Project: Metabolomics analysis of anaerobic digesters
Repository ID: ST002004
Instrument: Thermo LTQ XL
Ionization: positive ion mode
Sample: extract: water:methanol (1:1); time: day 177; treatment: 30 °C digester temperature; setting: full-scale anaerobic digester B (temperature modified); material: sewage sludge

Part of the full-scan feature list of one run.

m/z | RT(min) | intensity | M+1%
126.066 | 5.24 | 7.9e3 | -
165.113 | 5.25 | 1.5e4 | -
181.028 | 5.25 | 1.4e4 | -
146.980 | 5.27 | 6.5e4 | -
331.046 | 5.27 | 1.6e4 | -
145.985 | 5.27 | 7.7e3 | -
59.060 | 5.28 | 3.4e5 | -
274.279 | 5.28 | 2.3e4 | -
286.120 | 5.28 | 1.5e4 | -
251.070 | 5.28 | 1.0e4 | -
88.075 | 5.30 | 2.5e5 | -
120.966 | 5.30 | 8.0e3 | -
145.097 | 5.30 | 7.6e3 | -
105.042 | 5.31 | 2.3e4 | -
274.268 | 5.31 | 1.6e4 | -
330.336 | 5.31 | 1.1e4 | -
386.238 | 5.31 | 9.2e3 | -
111.066 | 5.33 | 3.5e4 | -
432.280 | 5.33 | 2.2e4 | -
268.097 | 5.33 | 1.9e4 | -
205.118 | 5.33 | 1.1e4 | -
233.915 | 5.33 | 9.8e3 | -
83.060 | 5.34 | 2.8e4 | -
326.068 | 5.34 | 9.1e3 | -
101.071 | 5.37 | 1.1e5 | -
104.992 | 5.37 | 2.5e4 | -
166.975 | 5.37 | 1.8e4 | -
276.280 | 5.37 | 1.7e4 | -
242.080 | 5.37 | 1.3e4 | -
206.025 | 5.37 | 8.5e3 | -
512.414 | 5.37 | 8.4e3 | -
294.155 | 5.37 | 7.6e3 | -
69.044 | 5.39 | 1.3e5 | -
287.117 | 5.42 | 8.4e4 | 12
113.047 | 5.42 | 2.2e4 | -
228.103 | 5.42 | 1.6e4 | -
228.092 | 5.42 | 1.5e4 | -
286.107 | 5.42 | 1.3e4 | -
229.101 | 5.44 | 1.3e5 | -
331.046 | 5.44 | 1.5e4 | -
124.087 | 5.44 | 9.2e3 | -
136.061 | 5.45 | 1.3e4 | -
397.294 | 5.47 | 8.0e3 | -
230.102 | 5.48 | 9.9e3 | -
455.172 | 5.48 | 8.6e3 | -
333.044 | 5.48 | 8.2e3 | -
123.092 | 5.50 | 1.9e4 | -
269.100 | 5.50 | 1.0e4 | -
469.339 | 5.50 | 8.8e3 | -
60.044 | 5.51 | 3.4e5 | -
496.197 | 5.51 | 2.3e4 | -
514.207 | 5.51 | 1.8e4 | -
455.201 | 5.51 | 1.4e4 | -
340.144 | 5.51 | 1.0e4 | -
415.324 | 5.51 | 8.8e3 | -
143.081 | 5.51 | 8.7e3 | -
81.988 | 5.53 | 4.9e4 | -
229.095 | 5.53 | 1.3e4 | -
308.058 | 5.53 | 7.9e3 | -
88.075 | 5.54 | 1.8e5 | -
493.144 | 5.54 | 9.7e3 | -
250.080 | 5.56 | 3.9e4 | -
276.280 | 5.56 | 1.8e4 | -
390.037 | 5.56 | 1.3e4 | -
126.066 | 5.56 | 1.1e4 | -
112.057 | 5.56 | 9.5e3 | -
279.159 | 5.56 | 9.2e3 | -
274.264 | 5.56 | 8.5e3 | -
199.039 | 5.56 | 7.6e3 | -
113.047 | 5.57 | 1.7e4 | -
515.200 | 5.57 | 9.7e3 | -
513.204 | 5.59 | 8.0e4 | -
339.141 | 5.59 | 6.6e4 | -
105.042 | 5.59 | 2.3e4 | -
371.052 | 5.59 | 1.6e4 | -
455.174 | 5.59 | 1.4e4 | -
228.102 | 5.60 | 1.8e4 | -
152.060 | 5.60 | 1.0e4 | -
114.893 | 5.60 | 8.4e3 | -
456.192 | 5.62 | 2.0e5 | -
101.071 | 5.62 | 1.1e5 | -
286.120 | 5.62 | 1.4e4 | -
268.097 | 5.63 | 2.1e4 | -
274.238 | 5.63 | 1.1e4 | -
373.051 | 5.63 | 8.7e3 | -
228.106 | 5.63 | 8.2e3 | -
459.352 | 5.63 | 7.9e3 | -
140.001 | 5.65 | 2.6e4 | -
165.109 | 5.65 | 1.7e4 | -
317.031 | 5.65 | 1.2e4 | -
80.948 | 5.65 | 7.8e3 | -
165.113 | 5.66 | 2.2e4 | -
182.948 | 5.66 | 1.7e4 | -
112.056 | 5.66 | 9.3e3 | -
184.928 | 5.66 | 8.3e3 | -
112.052 | 5.68 | 4.1e4 | -
553.210 | 5.68 | 3.3e4 | -
267.057 | 5.68 | 1.8e4 | -
112.055 | 5.68 | 1.1e4 | -
526.430 | 5.68 | 9.6e3 | -
379.147 | 5.69 | 2.7e4 | 34
152.959 | 5.69 | 2.1e4 | -
229.095 | 5.69 | 1.4e4 | -
200.023 | 5.69 | 1.3e4 | -
276.281 | 5.69 | 1.2e4 | -
469.204 | 5.69 | 1.1e4 | -
307.036 | 5.69 | 1.0e4 | -
124.087 | 5.69 | 9.9e3 | -
325.073 | 5.71 | 1.4e4 | -
268.052 | 5.71 | 1.2e4 | -
274.280 | 5.72 | 2.2e4 | -
535.200 | 5.72 | 1.9e4 | -
455.202 | 5.72 | 1.5e4 | -
152.060 | 5.72 | 1.2e4 | -
455.204 | 5.72 | 1.1e4 | -
522.596 | 5.72 | 9.5e3 | -
114.091 | 5.72 | 9.3e3 | -
266.054 | 5.74 | 1.7e5 | -
495.194 | 5.74 | 1.2e5 | -
457.194 | 5.74 | 2.8e4 | -
65.019 | 5.74 | 1.4e4 | -
80.993 | 5.74 | 1.4e4 | -
228.093 | 5.74 | 1.4e4 | -
112.033 | 5.74 | 1.1e4 | -
168.933 | 5.74 | 1.0e4 | -
274.281 | 5.74 | 8.0e3 | -
339.986 | 5.74 | 7.8e3 | -
152.053 | 5.75 | 1.5e4 | -
533.149 | 5.77 | 1.0e4 | -
286.151 | 5.78 | 7.9e4 | -
254.175 | 5.78 | 3.0e4 | -
79.990 | 5.78 | 1.4e4 | -
455.349 | 5.78 | 1.3e4 | -
269.101 | 5.78 | 1.2e4 | -
104.992 | 5.80 | 3.3e4 | -
81.044 | 5.80 | 9.8e3 | -
60.044 | 5.81 | 2.6e5 | -
287.117 | 5.81 | 6.7e4 | -
268.096 | 5.81 | 1.4e4 | -
455.351 | 5.83 | 1.5e4 | -
326.065 | 5.86 | 7.6e3 | -
244.093 | 5.87 | 1.5e5 | 8
491.298 | 5.87 | 1.4e5 | 24
153.060 | 5.87 | 4.9e4 | -
104.992 | 5.87 | 2.9e4 | -
452.395 | 5.87 | 7.7e3 | -
511.395 | 5.89 | 3.8e4 | 30
165.109 | 5.89 | 2.5e4 | -
246.242 | 5.89 | 7.6e3 | -
195.122 | 5.90 | 9.8e3 | -
96.921 | 5.92 | 2.6e4 | -
190.012 | 5.92 | 2.4e4 | -
152.054 | 5.92 | 2.3e4 | -
476.306 | 5.92 | 2.2e4 | -
308.058 | 5.92 | 1.7e4 | -
153.053 | 5.92 | 1.6e4 | -
200.902 | 5.92 | 1.5e4 | -
475.314 | 5.92 | 1.1e4 | -
286.107 | 5.92 | 9.3e3 | -
184.928 | 5.92 | 9.2e3 | -
573.156 | 5.92 | 9.1e3 | -
318.300 | 5.93 | 8.4e4 | 18
471.182 | 5.93 | 3.8e4 | -
112.895 | 5.93 | 3.2e4 | -
152.059 | 5.93 | 1.3e4 | -
105.042 | 5.93 | 1.3e4 | -
291.089 | 5.93 | 9.6e3 | -
60.044 | 5.95 | 2.6e5 | -
104.992 | 5.95 | 3.3e4 | -
136.940 | 5.95 | 2.1e4 | -
268.098 | 5.95 | 1.7e4 | -
326.068 | 5.95 | 1.2e4 | -
497.235 | 5.95 | 9.1e3 | -
398.002 | 5.95 | 7.6e3 | -
306.060 | 5.96 | 2.8e5 | 9
124.086 | 5.96 | 1.9e4 | -
183.062 | 5.96 | 1.0e4 | -
287.154 | 5.96 | 9.4e3 | -
325.073 | 5.96 | 9.4e3 | -
290.086 | 5.98 | 5.8e4 | -
511.189 | 5.98 | 2.0e4 | -
266.074 | 5.98 | 1.2e4 | -
364.019 | 5.98 | 8.9e3 | -
326.157 | 5.99 | 1.8e4 | -
152.060 | 5.99 | 1.1e4 | -
112.052 | 5.99 | 1.1e4 | -
326.378 | 6.01 | 9.5e4 | 17
287.116 | 6.02 | 4.3e4 | -
120.966 | 6.02 | 3.3e4 | -
288.253 | 6.02 | 1.5e4 | -
101.071 | 6.04 | 2.6e5 | -
286.310 | 6.07 | 1.6e4 | -
113.071 | 6.07 | 1.5e4 | -
459.350 | 6.07 | 1.4e4 | -
541.261 | 6.07 | 8.6e3 | -
244.263 | 6.08 | 9.2e3 | -
64.015 | 6.10 | 3.5e5 | -
60.044 | 6.10 | 2.8e5 | -
104.992 | 6.10 | 6.5e4 | -
118.086 | 6.10 | 4.5e4 | -
